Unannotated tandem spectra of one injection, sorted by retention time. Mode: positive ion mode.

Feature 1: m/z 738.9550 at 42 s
mz <- c(699.3827, 592.3613, 476.3045, 419.2223, 375.2002, 177.1140, 133.0848, 99.0426, 90.0622, 89.0599)
intensity <- c(142, 132, 145, 198, 171, 177, 200, 228, 164, 999)

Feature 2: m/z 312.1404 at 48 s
mz <- c(281.1435, 252.0868, 220.0297, 206.0872, 183.0680)
intensity <- c(999, 713, 679, 910, 698)

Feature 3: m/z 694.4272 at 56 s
mz <- c(540.9362, 445.2462, 411.1882, 377.2101, 310.1264, 265.1668, 199.0984, 178.1160, 133.0849, 73.0270)
intensity <- c(127, 146, 568, 123, 90, 296, 239, 400, 999, 290)

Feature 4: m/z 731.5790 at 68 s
mz <- c(694.4028, 568.8878, 441.1565, 313.2011, 308.1601, 291.2365, 134.1193)
intensity <- c(194, 62, 185, 215, 104, 999, 60)

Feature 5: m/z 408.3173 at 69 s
mz <- c(347.0735, 304.0723, 292.2378, 291.2365, 285.0600, 264.1599, 202.9639, 201.9674, 200.9679, 103.1308)
intensity <- c(97, 106, 140, 999, 76, 48, 406, 39, 98, 98)

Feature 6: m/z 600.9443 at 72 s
mz <- c(473.2987, 455.3240, 311.2130, 310.7126, 310.2100, 279.1644, 267.0888, 207.1082, 165.0956, 103.1319)
intensity <- c(70, 54, 148, 728, 999, 280, 49, 266, 55, 87)

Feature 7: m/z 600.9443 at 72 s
mz <- c(600.9393, 456.3233, 455.8279, 455.6797, 455.3269, 310.7103, 310.2094, 291.2334, 279.1588, 207.1036)
intensity <- c(164, 450, 822, 81, 556, 687, 999, 130, 257, 98)

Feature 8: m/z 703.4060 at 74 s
mz <- c(498.9303, 435.1807, 414.1679, 413.1680, 411.1708, 329.1910, 267.0944, 206.9648)
intensity <- c(203, 86, 261, 999, 223, 156, 48, 128)

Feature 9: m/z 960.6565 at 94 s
mz <- c(950.8170, 874.7013, 492.3221, 434.3119, 417.2917)
intensity <- c(158, 141, 999, 79, 57)

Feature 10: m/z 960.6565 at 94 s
mz <- c(960.6602, 951.6414, 943.3413, 919.9890, 866.5792, 853.2289, 492.3232, 475.3628)
intensity <- c(138, 101, 101, 82, 201, 120, 999, 146)

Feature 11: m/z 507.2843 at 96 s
mz <- c(507.2871, 489.2587, 433.1950, 427.2764, 425.2551, 424.9668, 386.9066, 258.9386)
intensity <- c(376, 608, 220, 189, 999, 257, 289, 684)

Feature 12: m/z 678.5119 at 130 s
mz <- c(661.4875, 618.8842, 267.1655, 183.0988, 100.0873)
intensity <- c(999, 501, 442, 144, 557)

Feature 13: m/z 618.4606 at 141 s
mz <- c(601.4713, 559.1006, 558.8484, 101.0586)
intensity <- c(592, 999, 472, 664)

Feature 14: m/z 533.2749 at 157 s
mz <- c(463.2915, 443.2584, 401.3420, 374.2896, 367.2058, 321.2051, 139.0746, 137.0583, 135.1160, 121.0501)
intensity <- c(125, 326, 217, 160, 110, 117, 129, 134, 186, 999)

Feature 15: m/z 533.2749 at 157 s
mz <- c(401.3461, 296.0814, 187.1088, 133.0854, 122.0531, 121.1001, 121.0512, 113.0591, 111.0806, 103.0923)
intensity <- c(248, 91, 98, 238, 92, 111, 999, 125, 166, 196)

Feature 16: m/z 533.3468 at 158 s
mz <- c(481.2951, 473.2296, 441.0712, 401.3426, 388.2010, 383.3278, 359.2861, 269.2194, 184.0693, 121.0502)
intensity <- c(147, 185, 99, 112, 257, 187, 108, 104, 111, 999)

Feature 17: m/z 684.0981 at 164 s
mz <- c(684.0887, 600.1245, 599.1155, 272.1209, 270.3167, 247.2042, 240.1511, 222.1513, 177.0528, 107.9661)
intensity <- c(207, 102, 999, 92, 153, 92, 92, 160, 358, 343)

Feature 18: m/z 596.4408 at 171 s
mz <- c(579.1393, 429.1111, 368.2357, 307.2622, 283.1746, 239.1484, 195.1233, 177.0915, 136.1204, 89.0585)
intensity <- c(360, 250, 462, 227, 347, 480, 409, 449, 282, 999)

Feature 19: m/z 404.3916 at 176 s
mz <- c(404.3887, 312.3286, 235.0609, 139.0035, 131.0834, 123.0788, 115.0742, 91.0532, 74.0696, 67.0523)
intensity <- c(999, 397, 415, 115, 523, 191, 848, 186, 119, 209)

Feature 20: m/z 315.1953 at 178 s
mz <- c(297.2471, 297.1826, 279.1694, 273.2570, 250.1862, 173.0963, 147.0813, 109.0632, 64.9760)
intensity <- c(631, 457, 456, 547, 537, 999, 848, 414, 338)

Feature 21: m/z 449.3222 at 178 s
mz <- c(449.3183, 364.3536, 335.2160, 326.9625, 221.1394, 193.0846, 191.1798, 160.0220, 139.1103, 73.0650)
intensity <- c(999, 96, 92, 263, 87, 70, 98, 91, 67, 203)

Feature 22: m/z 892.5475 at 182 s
mz <- c(892.5400, 884.3110, 875.5166, 874.2636, 847.4365, 843.4504, 562.1481, 473.2887, 375.2198, 133.0876)
intensity <- c(999, 57, 46, 93, 62, 250, 36, 61, 54, 141)

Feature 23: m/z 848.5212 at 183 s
mz <- c(848.5136, 831.4751, 812.5023, 775.5114, 718.1107, 577.5214, 374.2151, 339.2898, 105.0687, 89.0604)
intensity <- c(999, 151, 63, 58, 197, 45, 77, 119, 143, 106)

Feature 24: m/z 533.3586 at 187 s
mz <- c(360.2097, 225.1200, 184.0723, 155.0469, 147.0820, 123.0409, 121.0651, 100.1105, 98.9846, 89.0611)
intensity <- c(42, 31, 52, 67, 56, 51, 82, 56, 999, 130)

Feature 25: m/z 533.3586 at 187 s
mz <- c(517.2914, 516.3598, 460.3417, 404.2338, 268.1768, 267.1718, 211.1107, 165.0905, 155.0459, 98.9847)
intensity <- c(62, 166, 58, 76, 51, 401, 131, 56, 336, 999)

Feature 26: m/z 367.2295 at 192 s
mz <- c(367.2241, 349.2725, 349.2125, 321.2755, 305.2449, 249.1428, 229.1593, 171.1165, 101.0955, 89.0610)
intensity <- c(999, 522, 446, 205, 145, 225, 241, 188, 464, 243)

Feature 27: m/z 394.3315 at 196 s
mz <- c(394.3276, 345.2074, 219.1203, 195.1221, 185.1291, 141.0921, 117.0679, 113.0956, 90.0916, 83.0841)
intensity <- c(999, 109, 85, 170, 84, 54, 42, 195, 179, 137)

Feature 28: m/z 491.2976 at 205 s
mz <- c(435.2252, 419.2329, 379.1662, 363.1685, 323.1031, 251.0461, 150.0977, 149.0981, 135.0776, 95.0876)
intensity <- c(210, 250, 999, 105, 265, 110, 122, 241, 253, 150)

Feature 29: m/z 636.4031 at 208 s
mz <- c(636.4067, 619.4244, 618.3736, 587.6310, 555.3436, 341.3072, 184.0723, 133.0843, 69.0322, 60.0804)
intensity <- c(999, 89, 76, 90, 156, 138, 446, 170, 75, 104)

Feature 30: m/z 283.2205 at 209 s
mz <- c(283.2176, 265.1937, 243.1553, 242.1500, 164.9176, 159.1162, 153.1255)
intensity <- c(469, 369, 354, 999, 117, 268, 225)

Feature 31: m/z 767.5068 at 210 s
mz <- c(741.2968, 588.0454, 579.3927, 564.2977, 543.3120, 542.3203, 507.3583, 462.2043, 461.1949, 294.2127)
intensity <- c(487, 328, 300, 228, 313, 999, 296, 231, 444, 282)

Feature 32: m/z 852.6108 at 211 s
mz <- c(852.6016, 714.3771, 682.3580, 637.3748, 595.3152, 552.4977, 489.3029, 373.3071, 133.0851, 113.0594)
intensity <- c(999, 76, 95, 82, 108, 75, 87, 97, 116, 149)

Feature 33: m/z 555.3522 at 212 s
mz <- c(473.3411, 331.2262, 330.1725, 293.1726, 248.1680, 225.0631, 137.0564, 108.0956, 104.9922, 89.0602)
intensity <- c(180, 45, 159, 36, 999, 78, 104, 78, 64, 151)

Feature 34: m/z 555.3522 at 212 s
mz <- c(555.3467, 539.4193, 473.3456, 331.2220, 249.1696, 248.1662, 213.0099, 139.0748, 123.0423, 85.0997)
intensity <- c(799, 275, 358, 200, 194, 999, 148, 165, 159, 142)

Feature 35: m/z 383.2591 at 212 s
mz <- c(383.2540, 270.3144, 191.1014)
intensity <- c(999, 202, 105)

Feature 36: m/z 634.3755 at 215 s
mz <- c(634.3682, 575.2928, 543.2677, 451.3030, 193.1020, 184.0716, 146.9800, 131.0673, 104.1061, 64.9776)
intensity <- c(483, 643, 479, 351, 514, 999, 190, 452, 778, 276)

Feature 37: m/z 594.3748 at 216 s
mz <- c(594.3750, 535.2921, 534.2833, 453.3563, 419.1854, 297.0841, 283.2663, 184.0730, 105.1117, 104.1084)
intensity <- c(999, 79, 148, 52, 44, 85, 34, 571, 44, 188)

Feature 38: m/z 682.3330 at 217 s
mz <- c(629.4002, 520.2024, 519.3169, 519.2034, 518.3239, 459.2463, 437.2032, 123.8849, 105.0323, 104.1076)
intensity <- c(62, 46, 96, 236, 999, 200, 331, 80, 70, 266)

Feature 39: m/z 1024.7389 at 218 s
mz <- c(1024.7290, 632.4930, 529.3995, 522.3473, 511.7796, 496.3364, 478.3276, 239.1025, 184.0734, 104.1076)
intensity <- c(999, 23, 267, 21, 19, 200, 66, 43, 47, 143)

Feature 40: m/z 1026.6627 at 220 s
mz <- c(1026.6511, 1013.6436, 552.3749, 544.3400, 519.3188, 518.3214, 497.3338, 496.3342, 105.1111, 104.1056)
intensity <- c(999, 313, 134, 83, 173, 420, 93, 155, 65, 129)

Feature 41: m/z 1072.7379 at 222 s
mz <- c(981.0398, 576.3516, 551.3810, 546.1323, 545.3349, 544.3398, 492.3090, 485.2545, 273.1163, 104.1079)
intensity <- c(106, 64, 735, 57, 126, 922, 72, 81, 56, 999)

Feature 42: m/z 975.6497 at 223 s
mz <- c(522.3551, 489.3589, 488.3559, 487.3508, 470.3445, 469.3422, 348.3398, 347.3369, 346.3324, 62.0609)
intensity <- c(912, 636, 999, 612, 164, 254, 177, 246, 277, 204)

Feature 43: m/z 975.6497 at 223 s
mz <- c(523.3561, 522.3556, 519.3279, 489.3571, 488.3552, 487.3517, 470.3452, 346.3356, 184.0760, 62.0588)
intensity <- c(114, 635, 70, 703, 999, 831, 69, 111, 53, 75)

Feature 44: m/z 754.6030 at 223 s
mz <- c(701.5494, 683.5398, 571.4061, 419.2045, 253.1936, 251.1784, 209.1532, 119.0860, 107.0838, 95.0841)
intensity <- c(321, 999, 172, 147, 173, 172, 133, 115, 189, 125)

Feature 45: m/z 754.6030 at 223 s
mz <- c(702.8743, 702.5447, 701.5524, 683.5380, 529.4067, 496.3410, 281.2198, 253.1978, 251.1883, 184.0710)
intensity <- c(64, 174, 999, 381, 148, 419, 62, 79, 65, 141)

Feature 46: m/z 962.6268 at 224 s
mz <- c(962.6163, 944.4940, 544.3426, 518.3320, 509.3352, 508.3301, 477.8382, 476.2764)
intensity <- c(140, 53, 153, 41, 999, 54, 57, 308)

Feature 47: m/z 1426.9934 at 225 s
mz <- c(973.6869, 941.6492, 940.6296, 487.3508, 469.3364, 454.2959, 436.2784, 426.2946, 282.2784)
intensity <- c(380, 49, 413, 999, 268, 603, 141, 143, 84)

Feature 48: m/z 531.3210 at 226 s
mz <- c(531.3177, 473.2657, 470.2646, 327.2849, 185.0738, 184.0738, 167.9787, 146.9802, 105.1104, 104.1070)
intensity <- c(821, 567, 762, 284, 184, 703, 222, 188, 184, 999)

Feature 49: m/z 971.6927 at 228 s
mz <- c(764.5355, 610.3205, 487.3509, 486.3456, 469.3448, 468.3355, 467.3304, 346.3322, 345.3274, 177.1108)
intensity <- c(66, 35, 711, 999, 236, 456, 42, 157, 179, 81)

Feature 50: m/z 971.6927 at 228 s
mz <- c(971.6889, 561.4368, 487.3513, 486.3466, 485.3379, 469.3371, 468.3304, 346.3307, 104.1027)
intensity <- c(101, 48, 999, 642, 87, 59, 48, 109, 37)

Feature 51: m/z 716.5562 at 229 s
mz <- c(716.5518, 700.5275, 699.5226, 698.4350, 503.2957, 327.2004, 285.2715, 265.1389, 184.0728, 87.0427)
intensity <- c(999, 39, 120, 51, 66, 109, 39, 70, 163, 66)

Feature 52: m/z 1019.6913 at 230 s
mz <- c(942.9561, 533.3329, 532.3322, 532.1445, 531.3130, 512.3561, 474.2642, 448.2867, 115.1089, 104.1059)
intensity <- c(89, 999, 827, 142, 238, 172, 244, 68, 86, 412)

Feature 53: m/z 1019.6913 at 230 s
mz <- c(1019.6783, 1017.6646, 533.3411, 532.6511, 532.3369, 531.3198, 510.3328, 496.3323, 468.2959)
intensity <- c(895, 70, 999, 82, 628, 175, 270, 88, 49)

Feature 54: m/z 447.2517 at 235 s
mz <- c(447.2465, 370.2974, 343.0146, 306.2508, 299.2557, 257.2620, 227.1185, 222.2278, 163.1090, 148.9971)
intensity <- c(928, 284, 222, 326, 311, 271, 320, 333, 171, 999)

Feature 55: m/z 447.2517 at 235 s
mz <- c(447.2471, 445.3500, 429.0907, 370.6630, 365.1920, 343.0173, 278.2561, 179.0694, 106.9859, 71.0856)
intensity <- c(999, 82, 82, 23, 52, 99, 43, 65, 43, 168)

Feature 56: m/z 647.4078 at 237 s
mz <- c(440.1927, 348.1991, 347.1953, 332.2959, 323.1930, 229.1252, 136.0852, 91.0569, 87.0425, 62.9837)
intensity <- c(60, 142, 999, 72, 775, 94, 59, 195, 127, 73)

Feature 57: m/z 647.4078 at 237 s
mz <- c(647.4017, 642.9430, 565.1576, 531.3140, 348.1938, 347.1946, 323.1961, 322.1187, 133.0836)
intensity <- c(999, 80, 20, 54, 40, 516, 55, 27, 88)

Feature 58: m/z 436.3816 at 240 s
mz <- c(436.3830, 426.1498, 419.3690, 282.2773, 265.2744, 264.2706, 209.1176, 169.0806, 147.1139, 113.0604)
intensity <- c(855, 375, 340, 207, 178, 999, 468, 254, 425, 155)

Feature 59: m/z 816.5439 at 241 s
mz <- c(816.5364, 780.5117, 737.5628, 719.5600, 675.4559, 473.2207, 420.2232, 237.1070, 184.0723, 73.0633)
intensity <- c(929, 156, 419, 190, 160, 170, 193, 170, 999, 249)

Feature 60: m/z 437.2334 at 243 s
mz <- c(437.2305, 419.3489, 374.3029, 355.1871, 273.1778, 266.2838, 265.2744, 251.0668, 195.1212, 179.0548)
intensity <- c(999, 231, 158, 324, 231, 160, 167, 176, 291, 161)

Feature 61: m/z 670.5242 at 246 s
mz <- c(654.4854, 540.1688, 495.4348, 425.3199, 356.0684, 297.2784, 283.2642, 211.0897, 143.0711, 89.0609)
intensity <- c(554, 106, 223, 164, 155, 101, 999, 332, 416, 103)

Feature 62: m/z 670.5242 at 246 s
mz <- c(670.5339, 653.4805, 612.3353, 405.1945, 356.0678, 309.2397, 283.2623, 141.0930, 133.0846, 131.0671)
intensity <- c(999, 314, 126, 368, 71, 101, 207, 129, 185, 136)

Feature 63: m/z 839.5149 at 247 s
mz <- c(839.5106, 782.3787, 781.4000, 656.4210, 549.0263, 489.2037, 461.3013, 374.2132, 373.2134, 184.0705)
intensity <- c(999, 67, 67, 67, 105, 117, 105, 55, 148, 116)

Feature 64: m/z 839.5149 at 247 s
mz <- c(839.5072, 780.4875, 723.4288, 720.3574, 655.4777, 496.2703, 489.1993, 447.2931, 388.3852, 373.2058)
intensity <- c(999, 60, 31, 249, 48, 37, 41, 50, 84, 156)

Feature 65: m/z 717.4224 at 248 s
mz <- c(717.4171, 699.0353, 389.1872, 382.4334, 374.2141, 373.2115, 367.1735, 354.2191, 309.2801, 184.0661)
intensity <- c(999, 47, 175, 122, 51, 46, 76, 52, 61, 35)

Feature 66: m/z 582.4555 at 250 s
mz <- c(582.4586, 564.0647, 547.3918, 524.3710, 415.3408, 373.2063, 283.2629, 281.0498, 239.1492, 104.1046)
intensity <- c(393, 52, 50, 999, 50, 88, 457, 85, 63, 95)

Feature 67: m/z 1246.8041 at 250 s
mz <- c(897.5709, 896.5711, 884.1087, 816.4636, 815.4576, 569.3374, 547.3511, 546.3546, 104.1052)
intensity <- c(82, 51, 158, 134, 457, 173, 391, 999, 127)

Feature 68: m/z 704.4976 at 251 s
mz <- c(429.0880, 374.2118, 373.1004, 371.0999, 356.0682, 281.0484, 223.0621, 184.0732, 124.9998, 73.0448)
intensity <- c(673, 950, 524, 578, 574, 543, 870, 999, 819, 488)

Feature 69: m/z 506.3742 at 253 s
mz <- c(506.3799, 489.0641, 463.2706, 449.1929, 447.3724, 447.2904)
intensity <- c(999, 26, 228, 57, 80, 85)

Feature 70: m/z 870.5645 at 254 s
mz <- c(824.5165, 809.4418, 767.2156, 746.4669, 745.4892, 734.2777, 543.2848, 184.0722, 184.0464, 169.0818)
intensity <- c(53, 125, 74, 70, 50, 127, 96, 999, 57, 113)

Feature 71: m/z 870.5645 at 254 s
mz <- c(870.5607, 809.6932, 768.4734, 687.4880, 572.3656, 388.3934, 184.0724, 73.0634)
intensity <- c(999, 19, 68, 29, 32, 128, 504, 163)

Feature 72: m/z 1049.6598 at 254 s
mz <- c(1049.6566, 808.8716, 550.3898, 547.3546, 546.3523, 487.2798, 466.2389, 341.3018, 104.1055, 73.0630)
intensity <- c(999, 108, 235, 271, 673, 426, 157, 70, 187, 156)

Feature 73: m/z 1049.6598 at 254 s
mz <- c(1049.6489, 876.5059, 850.4538, 804.3686, 588.3286, 562.3264, 547.3533, 546.3462, 504.3017, 104.1073)
intensity <- c(999, 54, 28, 34, 25, 26, 68, 114, 30, 61)

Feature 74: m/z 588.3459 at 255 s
mz <- c(588.3419, 506.8659, 325.1669, 135.0778, 105.0716, 99.0441, 60.0621)
intensity <- c(999, 50, 93, 121, 148, 78, 132)

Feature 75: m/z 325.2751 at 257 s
mz <- c(325.2709, 269.1368, 237.1116, 95.0858, 86.0963)
intensity <- c(999, 51, 317, 71, 116)

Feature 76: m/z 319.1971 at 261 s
mz <- c(319.1927, 255.2100, 237.1414, 89.0587, 81.0011)
intensity <- c(999, 20, 172, 43, 175)

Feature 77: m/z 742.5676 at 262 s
mz <- c(742.5623, 683.2792, 627.5353, 540.3079, 441.2060, 390.3139, 365.1568, 184.0720, 170.9929, 121.0996)
intensity <- c(999, 64, 48, 47, 74, 86, 50, 223, 40, 75)

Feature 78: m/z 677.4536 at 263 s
mz <- c(677.4526, 376.2264, 375.2266, 342.1702, 325.2094, 258.1253, 225.1484, 184.0718, 132.9869, 119.0833)
intensity <- c(230, 163, 999, 40, 221, 49, 56, 242, 43, 76)

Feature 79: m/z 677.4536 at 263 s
mz <- c(677.4501, 414.8387, 406.3297, 376.3134, 376.2281, 375.2271, 350.2279, 325.2101, 293.2224, 225.0966)
intensity <- c(999, 39, 38, 37, 113, 310, 31, 144, 47, 51)

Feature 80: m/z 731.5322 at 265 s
mz <- c(699.4878, 391.1640, 376.2277, 375.2264, 357.0586, 281.1300, 203.1032, 184.0728, 135.0793, 133.0852)
intensity <- c(66, 87, 73, 999, 96, 78, 92, 64, 72, 83)

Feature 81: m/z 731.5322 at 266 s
mz <- c(715.5220, 687.4095, 661.5471, 649.3522, 611.3594, 376.2442, 375.2259, 373.2093, 325.2058, 89.0607)
intensity <- c(102, 195, 93, 66, 78, 127, 999, 165, 94, 243)

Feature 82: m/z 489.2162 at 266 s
mz <- c(401.2086, 400.9782, 325.2124, 314.2784, 277.1120, 210.0872, 208.9540, 155.0688, 108.0450, 100.1102)
intensity <- c(226, 69, 999, 260, 93, 54, 93, 164, 51, 194)

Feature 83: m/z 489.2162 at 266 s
mz <- c(434.2788, 407.2112, 403.1934, 377.1846, 348.3438, 326.2143, 325.2152, 255.1774, 230.0792, 192.1323)
intensity <- c(723, 826, 696, 352, 388, 948, 999, 397, 446, 562)

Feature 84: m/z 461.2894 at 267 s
mz <- c(401.2604, 380.2881, 379.2813, 253.0987, 165.0872, 137.0169, 123.0390, 121.0521, 104.9922, 76.0747)
intensity <- c(571, 395, 999, 246, 335, 190, 214, 455, 415, 963)

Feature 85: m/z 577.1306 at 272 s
mz <- c(356.0669, 355.0677, 352.0906, 339.2823, 298.3436, 281.0519, 197.1513, 139.0322, 104.1055, 73.0459)
intensity <- c(170, 999, 103, 151, 267, 131, 129, 250, 103, 113)

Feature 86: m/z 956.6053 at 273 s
mz <- c(956.5965, 939.5900, 938.5804, 897.5295, 880.5217, 879.5138, 567.3276, 313.2620, 111.0786, 86.0943)
intensity <- c(999, 180, 542, 135, 116, 222, 304, 134, 143, 122)

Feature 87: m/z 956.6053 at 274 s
mz <- c(956.6002, 938.5861, 773.5087, 627.2573, 407.2440, 181.0834)
intensity <- c(999, 225, 77, 66, 112, 53)

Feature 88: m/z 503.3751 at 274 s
mz <- c(485.3463, 468.3825, 421.2293, 415.0376, 325.1560, 314.3447, 296.1483, 233.1114, 101.0573, 97.0984)
intensity <- c(309, 440, 410, 156, 372, 198, 410, 482, 531, 999)

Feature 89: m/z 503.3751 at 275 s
mz <- c(503.3698, 461.2686, 415.1896, 401.0774, 326.9618, 269.1323, 231.1210, 174.0852, 71.0866)
intensity <- c(999, 73, 28, 63, 72, 77, 42, 73, 100)

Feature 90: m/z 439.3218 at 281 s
mz <- c(422.2896, 187.1438, 175.1084, 133.0882, 99.0428, 89.0598, 72.0886)
intensity <- c(31, 112, 187, 115, 107, 999, 298)

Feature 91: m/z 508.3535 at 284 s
mz <- c(418.3425, 327.2265, 252.1648, 251.1647, 237.1060, 210.1184, 209.1171, 195.0962, 191.1126, 75.0415)
intensity <- c(305, 198, 487, 666, 234, 181, 999, 170, 237, 249)

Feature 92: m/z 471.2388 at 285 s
mz <- c(471.2368, 412.2014, 411.2382, 258.2501, 228.0888, 175.0685, 71.0856)
intensity <- c(999, 48, 109, 302, 128, 209, 147)

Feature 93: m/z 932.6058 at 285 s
mz <- c(932.6089, 914.5761, 873.5426, 834.5087, 762.4775, 708.4243, 687.3543, 185.0755, 184.0721, 86.0936)
intensity <- c(999, 158, 115, 117, 102, 57, 161, 172, 979, 71)

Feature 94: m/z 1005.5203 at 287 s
mz <- c(1005.5086, 915.9511, 586.9846, 474.1591, 415.0326, 356.2067, 356.0746, 289.1776, 191.1386, 147.1140)
intensity <- c(999, 151, 104, 161, 193, 143, 93, 95, 120, 221)

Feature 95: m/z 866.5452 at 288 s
mz <- c(866.5471, 830.5696, 807.4561, 781.4582, 710.4432, 683.4521, 541.3240, 184.0709, 123.0776, 104.1081)
intensity <- c(999, 306, 912, 411, 363, 214, 207, 397, 287, 203)

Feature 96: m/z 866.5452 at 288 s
mz <- c(808.4550, 805.5233, 584.2268, 561.4139, 452.3396, 371.1993, 329.1982)
intensity <- c(999, 754, 180, 298, 217, 889, 265)

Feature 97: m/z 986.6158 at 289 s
mz <- c(986.6046, 955.5837, 954.5803, 896.5085, 895.5205, 871.5125, 829.4547, 771.5117, 510.2293, 485.2293)
intensity <- c(999, 98, 284, 72, 82, 89, 51, 127, 89, 118)

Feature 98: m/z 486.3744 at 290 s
mz <- c(469.3299, 429.2950, 428.2990, 427.2943, 423.2057, 413.2636, 355.0609, 345.3339, 229.0785, 73.0636)
intensity <- c(824, 619, 999, 729, 781, 368, 333, 358, 731, 847)

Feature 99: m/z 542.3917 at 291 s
mz <- c(507.4057, 307.1937, 255.1214, 220.1764, 219.1740, 184.0716, 159.1182)
intensity <- c(47, 90, 131, 184, 999, 49, 68)

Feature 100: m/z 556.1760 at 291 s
mz <- c(355.0727, 281.0509, 225.0568, 224.0607, 223.0638, 207.0323, 187.1094, 146.9998, 133.0848, 89.0591)
intensity <- c(284, 943, 238, 98, 999, 230, 101, 86, 150, 159)

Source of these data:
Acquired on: 6560 Q-TOF LC/MS
Study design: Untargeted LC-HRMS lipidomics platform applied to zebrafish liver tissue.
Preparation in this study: Lipid extraction of zebrafish liver; LC-MS/MS on an Agilent 6560 ion mobility Q-TOF, MS2 acquisition of pooled QC samples.
Sample: run type: pooled QC
Project: Lipidomics of zebrafish liver tissues
Repository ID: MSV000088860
